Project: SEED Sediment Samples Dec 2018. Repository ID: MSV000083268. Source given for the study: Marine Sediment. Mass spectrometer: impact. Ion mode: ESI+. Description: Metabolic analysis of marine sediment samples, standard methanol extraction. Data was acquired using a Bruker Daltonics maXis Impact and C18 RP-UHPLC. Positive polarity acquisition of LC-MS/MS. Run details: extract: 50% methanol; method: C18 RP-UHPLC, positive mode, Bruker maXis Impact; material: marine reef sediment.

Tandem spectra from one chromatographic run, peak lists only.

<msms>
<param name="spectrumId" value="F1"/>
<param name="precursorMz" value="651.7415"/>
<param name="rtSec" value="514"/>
<x>90.977 158.965 200.951 311.289 649.411 649.915 651.750</x>
<relInt>5 6 4 4 100 74 15</relInt>
</msms>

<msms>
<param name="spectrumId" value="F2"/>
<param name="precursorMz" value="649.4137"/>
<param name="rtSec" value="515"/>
<x>174.950 200.952 242.845 311.298 615.415 645.907 646.462 647.394 647.464 649.412</x>
<relInt>4 3 3 5 7 5 10 3 3 100</relInt>
</msms>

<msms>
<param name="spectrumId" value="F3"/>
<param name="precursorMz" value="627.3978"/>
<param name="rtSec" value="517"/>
<x>158.963 216.926 226.950 242.842 624.032 624.391 625.034 627.397</x>
<relInt>5 7 9 2 32 3 5 100</relInt>
</msms>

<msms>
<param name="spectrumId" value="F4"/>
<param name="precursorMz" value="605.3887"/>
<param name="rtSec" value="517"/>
<x>158.963 200.953 216.921 311.292 312.299 601.874 602.038 602.374 605.386</x>
<relInt>1 10 1 3 1 1 1 1 100</relInt>
</msms>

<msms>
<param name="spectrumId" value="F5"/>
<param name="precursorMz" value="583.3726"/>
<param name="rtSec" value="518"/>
<x>177.109 311.293 312.293 558.002 583.372</x>
<relInt>1 3 1 1 100</relInt>
</msms>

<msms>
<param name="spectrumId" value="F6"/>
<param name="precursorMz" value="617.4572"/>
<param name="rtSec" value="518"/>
<x>125.991 200.954 216.921 289.941 290.925 292.927 329.953 331.952 349.956 351.959 352.944 353.960 373.959 391.973 393.971 395.966 413.975 415.972 455.983 457.982 475.989 477.986 478.981 540.006 541.008 558.016 583.373 583.874 584.374 584.885 602.015 614.039 614.377 614.889 615.403 617.458</x>
<relInt>2 2 1 2 1 2 2 3 1 2 1 1 1 1 7 1 3 4 6 2 7 10 1 29 1 12 20 14 6 2 1 1 2 2 1 100</relInt>
</msms>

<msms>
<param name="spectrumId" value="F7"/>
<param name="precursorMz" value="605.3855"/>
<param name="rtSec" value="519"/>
<x>128.953 158.966 200.950 226.950 605.386</x>
<relInt>6 7 50 8 100</relInt>
</msms>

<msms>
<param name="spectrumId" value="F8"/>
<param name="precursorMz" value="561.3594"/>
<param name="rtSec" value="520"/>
<x>90.974 158.962 184.888 311.292 312.296 559.129 559.396 559.519 561.358</x>
<relInt>1 1 1 3 1 1 1 1 100</relInt>
</msms>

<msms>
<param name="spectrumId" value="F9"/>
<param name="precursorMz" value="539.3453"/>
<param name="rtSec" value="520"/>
<x>158.965 200.951 299.305 311.293 312.296 539.345</x>
<relInt>1 5 1 2 1 100</relInt>
</msms>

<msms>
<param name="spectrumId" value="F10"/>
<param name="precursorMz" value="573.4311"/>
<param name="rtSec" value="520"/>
<x>184.890 200.950 264.928 539.345 539.844 540.343 540.855 541.357 573.431</x>
<relInt>4 4 3 91 55 18 12 5 100</relInt>
</msms>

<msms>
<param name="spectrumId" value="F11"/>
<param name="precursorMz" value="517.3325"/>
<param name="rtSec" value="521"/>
<x>128.952 184.886 311.294 515.399 517.332</x>
<relInt>1 1 3 1 100</relInt>
</msms>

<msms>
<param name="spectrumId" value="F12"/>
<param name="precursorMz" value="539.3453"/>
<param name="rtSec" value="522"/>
<x>132.988 200.951 216.920 256.263 282.274 301.310 311.295 537.334 539.345</x>
<relInt>1 12 2 2 1 2 5 2 100</relInt>
</msms>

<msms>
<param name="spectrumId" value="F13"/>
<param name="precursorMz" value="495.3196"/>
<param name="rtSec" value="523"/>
<x>90.977 158.963 226.951 242.848 311.292 312.294 495.319</x>
<relInt>2 4 2 2 2 1 100</relInt>
</msms>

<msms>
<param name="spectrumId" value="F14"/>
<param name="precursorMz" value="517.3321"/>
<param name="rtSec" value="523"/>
<x>184.891 517.331</x>
<relInt>6 100</relInt>
</msms>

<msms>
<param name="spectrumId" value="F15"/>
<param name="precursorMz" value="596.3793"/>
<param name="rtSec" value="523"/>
<x>158.959 184.888 190.924 200.950 311.290 596.378</x>
<relInt>2 2 4 12 3 100</relInt>
</msms>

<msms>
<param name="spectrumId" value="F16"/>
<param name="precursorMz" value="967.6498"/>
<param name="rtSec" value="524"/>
<x>158.961 200.953 216.922 226.951 311.292 312.305 352.913 420.895 430.914 488.883 967.652</x>
<relInt>1 1 1 5 1 1 1 2 1 1 100</relInt>
</msms>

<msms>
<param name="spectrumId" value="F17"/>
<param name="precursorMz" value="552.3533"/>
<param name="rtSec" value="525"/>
<x>158.965 184.891 280.893 337.307 550.627 552.353</x>
<relInt>1 1 1 2 3 100</relInt>
</msms>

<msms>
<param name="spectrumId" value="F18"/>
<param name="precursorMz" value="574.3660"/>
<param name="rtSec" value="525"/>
<x>184.890 264.922 310.832 574.366</x>
<relInt>6 5 5 100</relInt>
</msms>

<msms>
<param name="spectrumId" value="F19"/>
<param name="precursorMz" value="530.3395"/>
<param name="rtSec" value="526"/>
<x>90.976 158.962 190.925 200.950 226.950 337.307 338.310 530.339</x>
<relInt>1 1 1 3 1 1 1 100</relInt>
</msms>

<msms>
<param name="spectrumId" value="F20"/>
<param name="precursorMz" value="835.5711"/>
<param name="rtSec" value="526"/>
<x>226.948 833.556 835.571</x>
<relInt>1 5 100</relInt>
</msms>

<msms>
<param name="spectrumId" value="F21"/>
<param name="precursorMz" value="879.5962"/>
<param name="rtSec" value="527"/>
<x>90.975 158.964 200.950 226.951 307.262 336.926 410.856 472.891 478.855 837.512 838.188 838.540 853.205 853.522 879.597</x>
<relInt>1 3 2 3 1 2 1 1 1 1 1 1 1 1 100</relInt>
</msms>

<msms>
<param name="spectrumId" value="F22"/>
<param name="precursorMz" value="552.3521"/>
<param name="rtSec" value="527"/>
<x>216.919 550.627 552.351</x>
<relInt>17 100 71</relInt>
</msms>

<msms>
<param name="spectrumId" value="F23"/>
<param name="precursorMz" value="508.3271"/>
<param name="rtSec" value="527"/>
<x>90.974 184.890 256.263 283.261 337.312 508.325</x>
<relInt>1 1 1 1 1 100</relInt>
</msms>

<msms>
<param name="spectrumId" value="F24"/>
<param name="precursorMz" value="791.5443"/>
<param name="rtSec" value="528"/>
<x>789.528 791.545</x>
<relInt>3 100</relInt>
</msms>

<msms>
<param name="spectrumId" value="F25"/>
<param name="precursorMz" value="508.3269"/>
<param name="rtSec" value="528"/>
<x>184.885 508.326</x>
<relInt>4 100</relInt>
</msms>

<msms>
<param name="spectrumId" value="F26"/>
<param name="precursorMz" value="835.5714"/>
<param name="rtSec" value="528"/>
<x>158.963 200.951 226.950 294.935 362.920 430.911 809.166 812.828 832.518 833.542 835.574</x>
<relInt>5 4 14 2 5 2 2 2 4 6 100</relInt>
</msms>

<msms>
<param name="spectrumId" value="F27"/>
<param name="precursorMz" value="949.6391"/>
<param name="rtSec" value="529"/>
<x>158.962 226.950 336.926 949.638</x>
<relInt>1 1 1 100</relInt>
</msms>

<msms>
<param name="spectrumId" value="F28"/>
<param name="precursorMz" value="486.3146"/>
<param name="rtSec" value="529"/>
<x>80.947 90.976 158.964 184.886 216.921 226.949 228.230 486.309</x>
<relInt>13 32 23 17 38 14 24 100</relInt>
</msms>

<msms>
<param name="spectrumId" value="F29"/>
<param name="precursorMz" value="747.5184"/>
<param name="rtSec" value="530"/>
<x>200.951 226.951 747.518</x>
<relInt>1 1 100</relInt>
</msms>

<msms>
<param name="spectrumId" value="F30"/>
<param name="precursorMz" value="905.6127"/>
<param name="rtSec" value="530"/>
<x>226.949 905.611</x>
<relInt>1 100</relInt>
</msms>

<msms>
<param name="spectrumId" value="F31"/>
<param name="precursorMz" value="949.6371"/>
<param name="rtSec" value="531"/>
<x>158.963 200.951 226.949 336.923 378.907 410.868 472.893 946.577 947.610 949.638</x>
<relInt>10 12 33 10 6 5 9 5 8 100</relInt>
</msms>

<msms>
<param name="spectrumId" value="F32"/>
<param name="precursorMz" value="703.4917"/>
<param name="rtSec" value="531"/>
<x>90.975 158.964 200.951 226.949 701.469 703.491</x>
<relInt>1 2 1 3 1 100</relInt>
</msms>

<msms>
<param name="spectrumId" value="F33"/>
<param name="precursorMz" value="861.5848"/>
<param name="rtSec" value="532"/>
<x>158.962 200.954 226.951 320.864 796.516 837.522 838.178 838.513 842.517 859.557 861.586</x>
<relInt>1 1 2 1 1 1 1 1 1 1 100</relInt>
</msms>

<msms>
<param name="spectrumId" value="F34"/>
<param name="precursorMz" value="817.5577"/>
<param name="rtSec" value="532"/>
<x>226.949 817.559</x>
<relInt>1 100</relInt>
</msms>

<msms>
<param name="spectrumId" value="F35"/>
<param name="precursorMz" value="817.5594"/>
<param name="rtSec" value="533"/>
<x>158.963 200.947 216.920 226.951 352.898 478.837 793.480 793.821 793.845 794.141 794.490 813.566 815.486 815.539 817.559</x>
<relInt>1 1 1 1 1 1 1 1 1 1 1 1 1 1 100</relInt>
</msms>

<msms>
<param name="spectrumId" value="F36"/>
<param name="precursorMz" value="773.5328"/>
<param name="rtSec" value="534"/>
<x>226.949 329.240 708.472 749.460 771.515 773.533</x>
<relInt>1 1 1 1 1 100</relInt>
</msms>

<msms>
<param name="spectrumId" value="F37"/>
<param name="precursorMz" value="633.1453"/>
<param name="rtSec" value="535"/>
<x>158.963 226.874 226.949 294.859 429.330 631.403 631.476 633.144</x>
<relInt>5 4 13 6 4 3 4 100</relInt>
</msms>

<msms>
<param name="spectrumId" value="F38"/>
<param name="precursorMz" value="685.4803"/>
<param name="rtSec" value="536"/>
<x>216.919 218.920 226.949 307.260 620.405 683.923 685.480</x>
<relInt>1 1 1 1 1 1 100</relInt>
</msms>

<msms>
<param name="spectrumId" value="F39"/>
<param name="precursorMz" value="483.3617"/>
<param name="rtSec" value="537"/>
<x>184.885 481.257 481.398 483.362</x>
<relInt>4 17 3 100</relInt>
</msms>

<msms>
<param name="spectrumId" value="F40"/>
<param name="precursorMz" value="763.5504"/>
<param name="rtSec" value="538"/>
<x>158.962 200.952 216.921 218.915 226.948 352.896 362.927 420.894 730.474 731.485 739.454 739.799 740.123 740.456 761.479 762.009 763.548</x>
<relInt>4 3 8 1 12 4 2 2 6 1 4 2 2 2 1 1 100</relInt>
</msms>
